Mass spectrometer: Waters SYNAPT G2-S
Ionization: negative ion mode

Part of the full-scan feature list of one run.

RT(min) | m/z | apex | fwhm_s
0.80 | 540.955 | 5.1e2 | 4
0.82 | 391.035 | 2.0e3 | 3
0.82 | 220.977 | 9.7e2 | 6
0.82 | 460.960 | 4.5e2 | 6
0.82 | 338.017 | 4.3e2 | 6
0.82 | 496.916 | 3.8e2 | 4
0.82 | 326.945 | 3.5e2 | 5
0.82 | 209.013 | 3.5e2 | 10
0.84 | 271.058 | 3.6e3 | 4
0.84 | 103.040 | 3.2e3 | 4
0.84 | 469.092 | 2.5e3 | 4
0.84 | 489.075 | 2.3e3 | 4
0.84 | 389.110 | 2.1e3 | 7
0.84 | 251.078 | 1.8e3 | 3
0.84 | 505.050 | 1.7e3 | 3
0.84 | 348.088 | 1.4e3 | 4
0.84 | 317.051 | 1.3e3 | 8
0.84 | 466.003 | 7.6e2 | 3
0.84 | 314.101 | 6.3e2 | 6
0.84 | 348.925 | 5.5e2 | 4
0.84 | 219.051 | 4.5e2 | 9
0.84 | 213.006 | 4.1e2 | 10
0.85 | 224.024 | 5.0e3 | 4
0.85 | 156.030 | 3.9e3 | 3
0.85 | 347.041 | 3.8e3 | 4
0.85 | 127.040 | 3.1e3 | 4
0.85 | 190.072 | 2.2e3 | 3
0.85 | 290.089 | 2.0e3 | 4
0.85 | 195.051 | 1.7e3 | 5
0.85 | 267.110 | 1.7e3 | 4
0.85 | 200.056 | 1.2e3 | 4
0.85 | 427.050 | 1.1e3 | 7
0.85 | 206.972 | 1.0e3 | 4
0.85 | 216.051 | 1.0e3 | 5
0.85 | 110.025 | 9.2e2 | 4
0.85 | 124.991 | 9.0e2 | 5
0.85 | 111.045 | 8.4e2 | 5
0.85 | 182.997 | 6.0e2 | 15
0.85 | 197.023 | 5.1e2 | 5
0.85 | 207.015 | 5.0e2 | 11
0.85 | 462.003 | 3.5e2 | 5
0.87 | 145.014 | 5.0e3 | 4
0.87 | 690.212 | 3.1e3 | 4
0.87 | 256.094 | 2.7e3 | 4
0.87 | 297.120 | 2.5e3 | 4
0.87 | 187.073 | 2.1e3 | 5
0.87 | 373.041 | 1.1e3 | 5
0.87 | 145.025 | 9.7e2 | 5
0.87 | 381.031 | 7.9e2 | 7
0.87 | 359.049 | 4.8e2 | 6
0.87 | 179.056 | 4.6e2 | 5
0.87 | 142.051 | 4.4e2 | 7
0.89 | 473.048 | 5.2e3 | 3
0.89 | 211.001 | 4.7e3 | 3
0.89 | 111.020 | 3.5e3 | 4
0.89 | 200.987 | 3.5e3 | 4
0.89 | 327.073 | 3.5e3 | 9
0.89 | 174.041 | 3.3e3 | 4
0.89 | 189.981 | 3.2e3 | 3
0.89 | 476.110 | 2.4e3 | 6
0.89 | 173.057 | 2.2e3 | 5
0.89 | 130.051 | 2.1e3 | 4
0.89 | 206.013 | 1.9e3 | 4
0.89 | 165.020 | 1.8e3 | 7
0.89 | 244.976 | 1.6e3 | 7
0.89 | 367.035 | 1.5e3 | 6
0.89 | 341.146 | 1.2e3 | 6
0.89 | 141.019 | 1.2e3 | 4
0.89 | 236.023 | 1.1e3 | 6
0.89 | 359.158 | 1.0e3 | 6
0.89 | 168.981 | 9.9e2 | 8
0.89 | 131.034 | 9.9e2 | 4
0.89 | 300.073 | 9.4e2 | 6
0.89 | 274.039 | 7.2e2 | 8
0.89 | 135.030 | 6.6e2 | 6
0.89 | 390.038 | 6.3e2 | 6
0.89 | 217.083 | 5.2e2 | 5
0.89 | 335.099 | 5.0e2 | 4
0.91 | 388.039 | 4.8e3 | 4
0.91 | 329.089 | 4.4e3 | 5
0.91 | 124.040 | 3.2e3 | 3
0.91 | 160.061 | 2.4e3 | 8
0.91 | 206.050 | 2.2e3 | 5
0.91 | 268.050 | 2.0e3 | 5
0.91 | 113.024 | 2.0e3 | 5
0.91 | 284.045 | 1.7e3 | 3
0.91 | 218.013 | 1.7e3 | 4
0.91 | 390.114 | 6.4e2 | 16
0.91 | 194.013 | 5.6e2 | 10
0.91 | 307.068 | 5.5e2 | 9
0.91 | 335.066 | 5.5e2 | 14
0.91 | 554.140 | 4.3e2 | 5
0.92 | 279.018 | 2.0e3 | 6
0.92 | 610.062 | 2.0e3 | 5
0.92 | 205.035 | 1.6e3 | 5
0.92 | 133.050 | 1.6e3 | 6
0.92 | 343.079 | 1.5e3 | 6
0.92 | 236.972 | 1.4e3 | 6
0.92 | 239.023 | 8.9e2 | 5
0.95 | 387.019 | 4.0e3 | 5
0.95 | 347.027 | 2.6e3 | 4
0.95 | 384.982 | 1.8e3 | 5
0.95 | 435.960 | 1.5e3 | 5
0.95 | 406.032 | 5.7e2 | 4
0.95 | 399.937 | 3.9e2 | 5
0.97 | 369.008 | 2.6e3 | 6
0.97 | 343.029 | 1.6e3 | 8
0.97 | 325.019 | 1.4e3 | 8
0.97 | 402.993 | 1.2e3 | 5
0.99 | 477.127 | 4.1e3 | 6
0.99 | 281.029 | 3.1e3 | 6
0.99 | 467.093 | 2.7e3 | 4
0.99 | 173.093 | 1.8e3 | 5
0.99 | 338.049 | 1.7e3 | 4
0.99 | 252.019 | 1.4e3 | 7
0.99 | 350.109 | 1.1e3 | 7
0.99 | 322.895 | 8.0e2 | 9
0.99 | 248.969 | 3.1e2 | 5
1.00 | 204.981 | 4.0e3 | 11
1.00 | 206.997 | 2.6e3 | 3
1.00 | 232.988 | 2.6e3 | 4
1.00 | 331.068 | 2.0e3 | 6
1.00 | 219.992 | 1.7e3 | 5
1.00 | 368.061 | 1.4e3 | 4
1.00 | 216.099 | 1.3e3 | 6
1.00 | 266.034 | 1.1e3 | 5
1.00 | 297.003 | 9.0e2 | 4
1.00 | 163.040 | 8.8e2 | 6
1.00 | 521.152 | 6.4e2 | 7
1.00 | 336.039 | 3.3e2 | 13
1.00 | 116.035 | 3.2e2 | 7
1.00 | 298.024 | 3.0e2 | 10
1.02 | 418.111 | 4.7e3 | 4
1.02 | 195.033 | 4.6e3 | 3
1.02 | 419.120 | 3.8e3 | 5
1.02 | 219.009 | 2.9e3 | 3
1.02 | 141.019 | 2.0e3 | 6
1.02 | 170.046 | 1.9e3 | 7
1.02 | 251.004 | 1.6e3 | 4
1.02 | 366.023 | 1.6e3 | 3
1.02 | 321.050 | 1.5e3 | 3
1.02 | 250.039 | 1.2e3 | 4
1.02 | 131.035 | 8.2e2 | 9
1.02 | 417.037 | 7.1e2 | 7
1.02 | 258.061 | 7.0e2 | 4
1.02 | 133.015 | 6.6e2 | 3
1.02 | 102.055 | 6.5e2 | 6
1.02 | 435.079 | 6.1e2 | 5
1.02 | 314.020 | 3.7e2 | 8
1.04 | 233.013 | 4.8e3 | 3
1.04 | 113.024 | 4.2e3 | 7
1.04 | 470.096 | 3.9e3 | 3
1.04 | 243.062 | 3.5e3 | 3
1.04 | 173.082 | 3.4e3 | 3
1.04 | 151.040 | 3.1e3 | 4
1.04 | 472.151 | 2.7e3 | 3
1.04 | 187.073 | 2.7e3 | 6
1.04 | 622.176 | 2.6e3 | 4
1.04 | 189.040 | 2.5e3 | 5
1.04 | 615.230 | 1.8e3 | 3
1.04 | 299.137 | 1.6e3 | 4
1.04 | 144.066 | 1.5e3 | 7
1.04 | 286.007 | 1.2e3 | 6
1.04 | 321.083 | 1.1e3 | 4
1.04 | 279.073 | 1.1e3 | 13
1.04 | 383.121 | 1.1e3 | 4
1.04 | 181.012 | 1.1e3 | 10
1.04 | 133.050 | 9.8e2 | 4
1.04 | 324.076 | 9.3e2 | 7
1.04 | 225.052 | 7.8e2 | 5
1.04 | 234.008 | 6.9e2 | 4
1.04 | 306.920 | 6.7e2 | 13
1.04 | 297.023 | 4.6e2 | 12
1.04 | 291.072 | 4.1e2 | 5
1.04 | 404.032 | 3.8e2 | 7
1.04 | 184.061 | 3.8e2 | 5
1.04 | 240.018 | 3.5e2 | 8
1.04 | 196.986 | 3.2e2 | 8
1.04 | 209.029 | 3.0e2 | 13
1.05 | 142.051 | 5.2e3 | 4
1.05 | 381.051 | 4.2e3 | 3
1.05 | 187.025 | 4.1e3 | 5
1.05 | 186.040 | 1.9e3 | 4
1.05 | 254.067 | 1.2e3 | 3
1.05 | 101.024 | 1.1e3 | 5
1.05 | 274.987 | 3.6e2 | 11
1.05 | 262.002 | 3.3e2 | 6
1.05 | 397.009 | 3.1e2 | 7
1.07 | 254.035 | 3.0e3 | 6
1.07 | 180.066 | 2.8e3 | 6
1.07 | 231.099 | 2.1e3 | 4
1.07 | 382.137 | 1.3e3 | 4
1.07 | 364.126 | 1.3e3 | 4
1.07 | 551.164 | 1.3e3 | 5
1.07 | 224.060 | 1.2e3 | 5
1.07 | 202.072 | 8.6e2 | 5
1.07 | 138.019 | 7.0e2 | 11
1.07 | 341.110 | 3.6e2 | 6
1.09 | 329.052 | 3.9e3 | 5
1.09 | 201.088 | 2.9e3 | 5
